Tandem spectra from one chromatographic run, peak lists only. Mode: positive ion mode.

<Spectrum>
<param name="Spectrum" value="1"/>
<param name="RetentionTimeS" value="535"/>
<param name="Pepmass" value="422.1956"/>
<moz>159.120 179.030 296.062 323.061 336.087 336.170 351.112 361.940 366.136 367.136 368.827 381.210 398.874 422.197</moz>
<abundance>11 10 17 11 27 12 14 14 100 24 10 23 14 62</abundance>
</Spectrum>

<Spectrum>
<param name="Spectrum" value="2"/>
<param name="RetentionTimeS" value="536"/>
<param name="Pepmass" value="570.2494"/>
<moz>256.060 258.074 268.062 282.073 283.085 286.071 326.138 327.141 354.133 355.136 484.180 502.182 568.231 570.248</moz>
<abundance>3 3 3 2 2 3 21 4 25 6 2 3 2 100</abundance>
</Spectrum>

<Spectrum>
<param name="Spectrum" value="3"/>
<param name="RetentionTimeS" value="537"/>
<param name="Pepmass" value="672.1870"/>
<moz>293.043 403.193 457.832 476.075 492.109 524.134 525.129 552.126 553.147 614.169 628.205 644.189 669.291 672.187</moz>
<abundance>3 4 3 3 4 18 8 7 3 3 3 29 4 100</abundance>
</Spectrum>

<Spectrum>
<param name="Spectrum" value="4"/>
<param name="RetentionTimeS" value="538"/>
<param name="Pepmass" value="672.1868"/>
<moz>257.094 313.148 335.176 384.083 493.101 524.127 525.124 609.250 610.158 644.204 668.298 669.281 670.267 672.186</moz>
<abundance>7 7 7 7 8 26 19 9 7 20 7 25 9 100</abundance>
</Spectrum>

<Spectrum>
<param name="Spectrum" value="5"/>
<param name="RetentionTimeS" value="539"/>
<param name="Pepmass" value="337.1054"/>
<moz>138.867 187.097 231.165 265.166 277.996 289.854 295.167 299.909 308.085 311.209 312.097 315.117 326.236 337.105</moz>
<abundance>7 10 7 6 7 8 8 10 7 7 7 7 7 100</abundance>
</Spectrum>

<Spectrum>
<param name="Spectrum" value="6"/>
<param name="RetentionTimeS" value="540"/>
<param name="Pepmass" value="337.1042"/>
<moz>131.005 159.030 173.088 229.082 281.236 297.066 297.144 315.052 315.874 327.107 328.681 333.892 335.291 337.105</moz>
<abundance>9 11 10 11 9 9 8 11 12 7 8 7 9 100</abundance>
</Spectrum>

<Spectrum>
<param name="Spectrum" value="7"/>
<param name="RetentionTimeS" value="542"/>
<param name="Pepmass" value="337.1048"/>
<moz>141.817 161.131 215.891 221.865 256.166 272.891 294.004 314.807 314.842 317.916 327.915 329.128 335.277 337.107</moz>
<abundance>11 10 13 11 11 11 18 11 11 11 13 11 18 100</abundance>
</Spectrum>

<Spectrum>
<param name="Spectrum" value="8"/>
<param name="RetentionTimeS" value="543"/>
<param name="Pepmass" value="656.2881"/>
<moz>267.058 280.062 310.107 311.113 338.101 339.108 340.116 536.211 537.230 554.215 555.219 572.225 654.266 656.287</moz>
<abundance>7 7 29 8 44 16 9 6 5 69 15 6 34 100</abundance>
</Spectrum>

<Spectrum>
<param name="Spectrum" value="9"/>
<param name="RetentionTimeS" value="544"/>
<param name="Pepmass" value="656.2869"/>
<moz>242.041 267.050 310.107 311.110 322.067 323.081 338.102 339.106 554.219 555.224 570.209 571.226 654.271 656.286</moz>
<abundance>5 5 37 7 5 4 42 11 45 17 8 4 100 67</abundance>
</Spectrum>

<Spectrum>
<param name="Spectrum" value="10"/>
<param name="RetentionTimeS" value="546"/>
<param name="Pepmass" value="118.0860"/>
<moz>94.942 118.087</moz>
<abundance>14 100</abundance>
</Spectrum>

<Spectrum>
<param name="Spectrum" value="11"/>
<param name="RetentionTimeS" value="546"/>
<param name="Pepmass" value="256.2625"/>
<moz>119.053 155.076 171.081 177.056 184.918 205.053 212.922 213.052 213.930 217.090 229.048 231.936 236.939 256.265</moz>
<abundance>3 3 3 6 4 6 3 3 3 3 7 3 6 100</abundance>
</Spectrum>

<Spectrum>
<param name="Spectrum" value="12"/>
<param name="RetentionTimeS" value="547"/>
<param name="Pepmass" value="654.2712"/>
<moz>189.053 255.054 284.051 310.106 311.114 338.102 339.102 473.378 534.197 552.214 554.225 570.216 652.263 654.268</moz>
<abundance>3 4 4 16 6 35 5 3 4 4 5 6 3 100</abundance>
</Spectrum>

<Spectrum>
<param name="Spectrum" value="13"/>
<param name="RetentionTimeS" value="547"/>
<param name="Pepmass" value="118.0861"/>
<moz>116.974 117.067 117.958 118.065 118.087</moz>
<abundance>16 6 5 5 100</abundance>
</Spectrum>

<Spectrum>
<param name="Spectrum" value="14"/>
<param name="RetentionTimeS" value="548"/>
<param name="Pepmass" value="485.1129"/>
<moz>116.057 137.049 167.025 189.059 227.039 229.084 242.997 260.946 339.845 377.106 405.447 439.284 475.145 485.113</moz>
<abundance>1 1 1 2 2 2 2 1 2 1 1 2 2 100</abundance>
</Spectrum>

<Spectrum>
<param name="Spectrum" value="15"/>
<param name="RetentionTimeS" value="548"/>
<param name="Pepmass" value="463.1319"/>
<moz>167.056 209.013 223.063 225.044 226.042 227.022 266.996 283.033 285.014 297.085 299.062 300.064 301.062 371.099</moz>
<abundance>36 20 100 79 22 24 15 14 16 29 71 33 17 20</abundance>
</Spectrum>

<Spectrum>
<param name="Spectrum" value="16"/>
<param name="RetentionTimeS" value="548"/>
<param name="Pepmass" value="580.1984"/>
<moz>229.083 268.102 284.054 308.055 310.109 311.110 323.106 338.104 339.109 340.115 513.140 521.473 538.424 580.196</moz>
<abundance>4 5 5 11 8 4 4 18 9 4 4 4 4 100</abundance>
</Spectrum>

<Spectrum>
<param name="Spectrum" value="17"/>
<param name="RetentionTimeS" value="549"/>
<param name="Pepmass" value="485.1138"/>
<moz>248.940 343.885 367.362 370.329 419.170 424.265 426.878 433.134 442.848 459.180 460.775 462.427 480.381 485.112</moz>
<abundance>5 5 5 5 5 6 6 5 5 5 5 6 5 100</abundance>
</Spectrum>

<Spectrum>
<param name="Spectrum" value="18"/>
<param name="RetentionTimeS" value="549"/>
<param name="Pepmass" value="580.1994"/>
<moz>149.014 170.073 241.116 243.102 310.103 323.079 332.102 338.098 339.107 353.262 389.989 417.874 461.005 580.195</moz>
<abundance>9 6 8 9 7 9 8 11 14 14 6 7 7 100</abundance>
</Spectrum>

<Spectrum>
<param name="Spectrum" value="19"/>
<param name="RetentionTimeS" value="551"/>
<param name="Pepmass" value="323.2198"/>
<moz>85.065 98.985 116.990 145.095 204.186 266.943 282.090 282.899 283.831 302.086 312.869 316.901 321.256 323.220</moz>
<abundance>8 8 9 8 10 10 8 8 9 10 10 8 12 100</abundance>
</Spectrum>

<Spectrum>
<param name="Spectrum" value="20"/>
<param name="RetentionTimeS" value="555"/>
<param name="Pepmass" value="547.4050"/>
<moz>97.104 243.159 293.180 294.186 311.190 312.190 319.009 329.197 330.205 331.208 332.398 333.196 353.869 547.398</moz>
<abundance>5 6 15 8 100 16 6 99 27 7 5 8 4 53</abundance>
</Spectrum>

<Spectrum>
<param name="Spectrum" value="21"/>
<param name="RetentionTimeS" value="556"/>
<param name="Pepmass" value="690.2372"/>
<moz>147.047 267.055 284.058 285.058 310.106 323.079 338.104 339.104 340.111 352.127 353.135 354.139 687.207 690.239</moz>
<abundance>9 7 18 8 15 11 100 46 14 10 12 16 15 74</abundance>
</Spectrum>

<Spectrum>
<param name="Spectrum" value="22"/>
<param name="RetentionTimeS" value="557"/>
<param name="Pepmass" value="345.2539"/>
<moz>168.088 183.113 184.117 185.061 189.046 250.940 261.013 280.067 299.091 300.089 308.104 313.876 317.107 328.378</moz>
<abundance>6 100 12 4 3 6 5 4 4 4 25 4 5 4</abundance>
</Spectrum>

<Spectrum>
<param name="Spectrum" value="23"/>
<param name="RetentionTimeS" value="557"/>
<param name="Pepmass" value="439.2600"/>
<moz>257.077 313.146 314.138 321.101 332.121 333.117 341.123 342.133 350.129 375.161 384.155 386.659 387.116 388.115</moz>
<abundance>3 11 3 3 23 5 100 6 32 7 5 4 4 3</abundance>
</Spectrum>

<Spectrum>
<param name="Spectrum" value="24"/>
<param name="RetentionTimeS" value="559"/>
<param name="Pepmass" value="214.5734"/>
<moz>99.121 131.906 143.996 147.038 166.984 171.052 182.043 185.061 194.059 200.062 201.057 203.061 206.048 212.072</moz>
<abundance>8 7 15 8 7 8 14 9 18 11 8 40 9 100</abundance>
</Spectrum>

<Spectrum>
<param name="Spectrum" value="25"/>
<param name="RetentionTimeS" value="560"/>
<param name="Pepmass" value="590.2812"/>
<moz>313.144 332.118 341.124 341.365 350.127 488.189 488.687 489.185 522.221 522.719 523.218 556.248 556.750 590.280</moz>
<abundance>23 29 95 11 36 100 47 29 46 52 18 47 33 13</abundance>
</Spectrum>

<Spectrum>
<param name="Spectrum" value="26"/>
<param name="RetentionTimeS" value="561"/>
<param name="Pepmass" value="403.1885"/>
<moz>141.025 201.165 319.095 331.211 334.074 334.117 335.076 335.126 335.174 336.128 338.108 359.761 376.147 403.190</moz>
<abundance>1 2 2 1 1 22 2 56 1 12 1 1 1 100</abundance>
</Spectrum>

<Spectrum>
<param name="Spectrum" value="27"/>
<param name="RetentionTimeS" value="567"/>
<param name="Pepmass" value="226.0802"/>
<moz>117.979 119.973 130.077 145.959 146.860 147.037 161.956 175.039 183.086 184.208 197.055 212.152 213.059 221.150</moz>
<abundance>100 36 47 60 62 50 41 71 38 45 41 53 72 45</abundance>
</Spectrum>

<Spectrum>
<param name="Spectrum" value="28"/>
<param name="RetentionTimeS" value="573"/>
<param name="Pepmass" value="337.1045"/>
<moz>155.068 168.999 169.055 171.038 175.036 181.042 223.082 278.802 287.254 290.892 306.104 315.105 320.808 337.104</moz>
<abundance>8 10 9 10 7 8 8 9 8 9 12 17 11 100</abundance>
</Spectrum>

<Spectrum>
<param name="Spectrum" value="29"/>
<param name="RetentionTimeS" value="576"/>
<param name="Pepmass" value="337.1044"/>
<moz>97.101 186.891 191.181 195.053 257.182 271.900 290.871 299.177 304.026 305.864 306.101 333.115 335.163 337.104</moz>
<abundance>10 9 6 7 7 6 7 7 7 9 6 8 13 100</abundance>
</Spectrum>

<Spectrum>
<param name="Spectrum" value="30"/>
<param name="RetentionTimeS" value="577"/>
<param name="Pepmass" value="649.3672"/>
<moz>105.034 106.037 189.052 254.069 254.117 255.121 310.113 313.136 396.245 396.390 397.262 433.148 647.324 649.370</moz>
<abundance>23 4 3 3 100 15 3 4 5 4 3 3 4 15</abundance>
</Spectrum>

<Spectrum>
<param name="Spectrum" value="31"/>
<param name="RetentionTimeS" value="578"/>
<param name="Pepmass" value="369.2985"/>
<moz>196.067 212.031 224.149 241.029 265.136 275.110 303.872 330.386 337.289 339.356 339.889 350.313 367.130 369.296</moz>
<abundance>5 6 6 5 10 6 10 7 8 8 7 7 7 100</abundance>
</Spectrum>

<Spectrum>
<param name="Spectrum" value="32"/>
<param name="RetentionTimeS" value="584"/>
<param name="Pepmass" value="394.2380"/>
<moz>94.965 121.029 122.031 212.125 243.087 292.906 295.128 326.171 327.189 349.067 361.173 364.742 372.881 392.140</moz>
<abundance>5 100 9 6 5 6 5 11 8 6 5 8 6 5</abundance>
</Spectrum>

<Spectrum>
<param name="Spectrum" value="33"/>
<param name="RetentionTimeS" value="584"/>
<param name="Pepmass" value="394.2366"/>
<moz>121.029 122.031 136.929 259.098 297.101 312.907 322.072 326.176 327.170 342.747 363.137 367.044 368.877 371.022</moz>
<abundance>100 8 6 9 5 6 7 19 5 6 6 6 12 5</abundance>
</Spectrum>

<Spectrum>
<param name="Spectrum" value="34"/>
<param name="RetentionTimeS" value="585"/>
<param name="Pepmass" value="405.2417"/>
<moz>149.142 177.055 189.054 213.054 229.200 243.100 255.105 256.110 268.950 269.118 295.132 309.141 403.184 405.240</moz>
<abundance>21 30 50 18 19 68 50 21 16 23 35 20 20 100</abundance>
</Spectrum>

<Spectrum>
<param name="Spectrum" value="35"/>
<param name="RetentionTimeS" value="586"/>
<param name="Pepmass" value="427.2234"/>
<moz>97.970 154.997 211.972 254.871 257.130 283.009 343.220 370.365 376.960 382.845 385.139 399.825 408.396 427.226</moz>
<abundance>9 9 10 10 9 8 9 8 10 10 10 9 9 100</abundance>
</Spectrum>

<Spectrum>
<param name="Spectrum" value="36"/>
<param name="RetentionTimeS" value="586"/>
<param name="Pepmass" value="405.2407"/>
<moz>147.116 149.133 175.149 189.055 190.059 203.070 229.086 243.101 253.087 255.104 257.121 267.113 295.131 405.245</moz>
<abundance>15 33 19 100 23 48 23 76 19 80 29 18 23 56</abundance>
</Spectrum>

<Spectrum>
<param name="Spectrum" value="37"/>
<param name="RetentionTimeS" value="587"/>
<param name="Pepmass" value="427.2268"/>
<moz>123.116 219.035 229.076 268.088 274.162 350.868 359.974 376.350 386.868 401.874 405.664 418.889 425.325 427.225</moz>
<abundance>6 7 10 10 7 8 7 7 6 6 7 8 11 100</abundance>
</Spectrum>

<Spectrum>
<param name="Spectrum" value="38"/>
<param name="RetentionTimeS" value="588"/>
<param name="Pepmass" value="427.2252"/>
<moz>121.100 150.113 195.053 204.182 301.878 318.854 377.724 398.970 405.108 420.979 424.821 425.208 425.319 427.224</moz>
<abundance>6 11 6 7 8 10 6 8 6 6 7 6 8 100</abundance>
</Spectrum>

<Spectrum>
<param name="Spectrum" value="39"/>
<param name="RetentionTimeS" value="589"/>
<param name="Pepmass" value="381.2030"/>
<moz>223.074 251.078 253.083 253.119 257.081 267.137 269.083 271.093 313.142 325.141 339.145 352.154 353.211 381.208</moz>
<abundance>6 5 6 5 6 5 11 5 20 31 6 6 10 100</abundance>
</Spectrum>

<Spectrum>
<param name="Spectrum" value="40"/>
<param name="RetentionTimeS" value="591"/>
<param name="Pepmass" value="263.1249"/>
<moz>131.049 163.042 166.133 168.048 177.049 182.209 198.064 222.107 240.111 240.277 249.113 250.099 252.122 258.120</moz>
<abundance>10 6 7 7 19 7 27 10 100 10 87 11 12 9</abundance>
</Spectrum>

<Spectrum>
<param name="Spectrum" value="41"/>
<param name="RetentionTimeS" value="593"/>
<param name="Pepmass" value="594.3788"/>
<moz>318.193 337.721 354.213 410.755 415.735 433.268 445.204 447.217 447.246 461.235 505.226 533.259 580.380 594.380</moz>
<abundance>2 2 3 2 3 2 2 2 2 4 2 3 3 100</abundance>
</Spectrum>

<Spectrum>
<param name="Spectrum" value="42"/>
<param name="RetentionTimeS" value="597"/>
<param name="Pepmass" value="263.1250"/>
<moz>159.038 168.044 177.049 179.045 180.046 186.052 222.097 231.103 240.108 241.115 249.115 252.118 261.128 263.123</moz>
<abundance>37 100 97 11 20 80 21 45 65 12 44 55 16 15</abundance>
</Spectrum>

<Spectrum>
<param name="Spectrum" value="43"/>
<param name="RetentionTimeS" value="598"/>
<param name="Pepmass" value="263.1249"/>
<moz>159.038 168.044 177.051 178.051 186.054 222.098 231.102 237.078 240.110 249.116 251.024 252.121 261.123 263.123</moz>
<abundance>15 93 89 22 74 34 83 13 88 55 12 100 19 17</abundance>
</Spectrum>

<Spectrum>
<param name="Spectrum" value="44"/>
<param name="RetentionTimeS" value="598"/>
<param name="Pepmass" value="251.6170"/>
<moz>159.039 165.075 168.043 173.044 177.050 184.025 186.045 197.053 213.085 222.095 231.105 240.111 241.111 249.966</moz>
<abundance>23 11 30 12 100 12 13 9 10 23 21 21 13 9</abundance>
</Spectrum>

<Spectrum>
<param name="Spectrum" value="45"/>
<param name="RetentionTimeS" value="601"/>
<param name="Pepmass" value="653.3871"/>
<moz>228.100 241.215 245.135 409.254 413.176 414.187 427.218 428.240 449.288 453.208 581.251 637.300 651.311 653.389</moz>
<abundance>3 4 3 5 17 5 7 2 5 5 3 3 8 100</abundance>
</Spectrum>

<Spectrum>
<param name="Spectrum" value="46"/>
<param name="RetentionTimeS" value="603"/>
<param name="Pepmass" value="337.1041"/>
<moz>163.149 241.216 279.074 294.237 295.193 303.244 303.742 313.066 313.204 317.184 331.212 335.175 335.226 337.102</moz>
<abundance>14 38 22 15 11 15 13 11 21 13 56 55 69 100</abundance>
</Spectrum>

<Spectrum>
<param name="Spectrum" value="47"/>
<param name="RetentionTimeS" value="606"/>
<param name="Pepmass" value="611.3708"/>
<moz>306.681 354.218 362.723 384.713 410.238 411.259 411.810 418.772 432.759 484.276 489.285 541.351 589.388 611.372</moz>
<abundance>2 3 2 2 2 2 2 2 2 3 2 2 2 100</abundance>
</Spectrum>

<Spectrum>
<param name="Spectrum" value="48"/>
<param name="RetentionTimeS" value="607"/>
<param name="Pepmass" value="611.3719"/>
<moz>323.701 333.192 359.205 371.199 371.712 410.755 411.252 414.177 428.247 467.803 484.292 597.382 603.381 611.372</moz>
<abundance>1 1 2 1 1 4 1 1 1 1 1 1 1 100</abundance>
</Spectrum>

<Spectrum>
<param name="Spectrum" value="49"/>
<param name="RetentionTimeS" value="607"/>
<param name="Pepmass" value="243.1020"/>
<moz>119.049 131.048 147.046 159.036 163.036 173.053 185.061 189.056 198.072 201.994 210.064 221.923 239.932 243.105</moz>
<abundance>11 22 13 17 9 12 9 21 9 9 8 10 14 100</abundance>
</Spectrum>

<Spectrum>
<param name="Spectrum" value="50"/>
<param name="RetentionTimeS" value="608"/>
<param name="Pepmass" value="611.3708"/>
<moz>354.213 362.227 367.733 371.202 371.695 401.745 406.249 410.754 419.272 427.746 484.295 540.834 597.878 611.371</moz>
<abundance>2 3 2 3 2 2 2 5 2 2 3 2 4 100</abundance>
</Spectrum>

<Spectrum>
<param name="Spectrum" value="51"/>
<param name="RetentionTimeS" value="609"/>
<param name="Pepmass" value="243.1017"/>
<moz>130.975 131.051 161.064 175.042 184.091 187.042 189.055 190.066 191.058 195.051 203.136 213.055 230.930 243.103</moz>
<abundance>11 38 12 12 11 13 43 20 15 29 13 28 12 100</abundance>
</Spectrum>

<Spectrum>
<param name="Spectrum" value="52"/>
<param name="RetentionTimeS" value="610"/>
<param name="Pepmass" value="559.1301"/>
<moz>144.081 224.066 225.044 299.054 300.061 305.852 371.114 373.100 396.303 400.164 403.927 438.814 501.836 559.131</moz>
<abundance>2 3 4 3 3 2 4 2 2 2 2 2 3 100</abundance>
</Spectrum>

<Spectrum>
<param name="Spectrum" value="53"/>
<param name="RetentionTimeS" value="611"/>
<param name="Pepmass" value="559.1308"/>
<moz>223.063 224.063 225.059 226.065 227.030 287.011 299.062 301.061 357.071 371.096 372.104 373.099 374.091 559.133</moz>
<abundance>2 1 1 1 1 1 1 1 2 1 2 3 1 100</abundance>
</Spectrum>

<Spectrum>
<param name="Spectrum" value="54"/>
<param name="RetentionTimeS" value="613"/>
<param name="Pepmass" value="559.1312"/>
<moz>223.063 224.069 225.046 225.066 226.047 300.060 356.081 357.060 359.071 371.106 372.096 373.098 374.100 559.132</moz>
<abundance>2 1 2 2 1 1 1 1 1 1 1 4 1 100</abundance>
</Spectrum>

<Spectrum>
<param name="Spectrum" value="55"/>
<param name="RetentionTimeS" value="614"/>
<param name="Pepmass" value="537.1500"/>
<moz>167.058 223.062 225.042 252.176 267.000 285.006 297.083 299.060 355.068 356.078 371.102 372.107 373.101 374.087</moz>
<abundance>20 70 34 48 33 68 36 55 100 45 98 32 33 29</abundance>
</Spectrum>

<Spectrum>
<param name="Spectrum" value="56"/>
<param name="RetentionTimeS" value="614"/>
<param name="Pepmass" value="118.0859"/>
<moz>94.945 118.086</moz>
<abundance>16 100</abundance>
</Spectrum>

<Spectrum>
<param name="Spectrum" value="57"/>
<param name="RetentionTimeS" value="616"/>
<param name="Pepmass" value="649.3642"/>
<moz>105.033 251.168 254.116 255.120 284.049 324.092 325.150 338.100 339.109 362.104 417.205 451.039 510.504 649.367</moz>
<abundance>20 3 100 21 4 5 4 4 8 4 3 3 4 17</abundance>
</Spectrum>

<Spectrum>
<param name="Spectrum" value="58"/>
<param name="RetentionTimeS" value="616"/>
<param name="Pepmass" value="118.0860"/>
<moz>94.944 118.086</moz>
<abundance>29 100</abundance>
</Spectrum>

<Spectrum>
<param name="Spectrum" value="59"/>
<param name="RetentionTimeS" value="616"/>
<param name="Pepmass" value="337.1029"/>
<moz>120.996 126.008 142.000 183.095 221.091 242.897 296.147 297.120 298.889 308.894 331.196 335.036 335.151 337.107</moz>
<abundance>9 14 9 7 8 8 8 8 10 9 12 9 11 100</abundance>
</Spectrum>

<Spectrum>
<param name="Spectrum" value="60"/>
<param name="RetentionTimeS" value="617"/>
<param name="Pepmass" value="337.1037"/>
<moz>125.093 132.958 164.994 211.060 223.099 242.893 293.026 307.924 312.902 317.047 326.203 331.218 335.173 337.100</moz>
<abundance>12 9 10 8 8 9 11 9 9 10 9 8 10 100</abundance>
</Spectrum>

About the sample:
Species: Citrus sinensis
Acquired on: maXis 4G
Preparation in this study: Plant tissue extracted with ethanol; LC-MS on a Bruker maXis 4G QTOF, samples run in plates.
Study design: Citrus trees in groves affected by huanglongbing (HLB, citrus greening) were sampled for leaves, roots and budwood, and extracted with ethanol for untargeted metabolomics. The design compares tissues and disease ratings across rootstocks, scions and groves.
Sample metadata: health: Survivor; genotype: rootstock: Sour Orange; hlb disease rating: 1.5; strain: Parson Brown; material: Roots
Data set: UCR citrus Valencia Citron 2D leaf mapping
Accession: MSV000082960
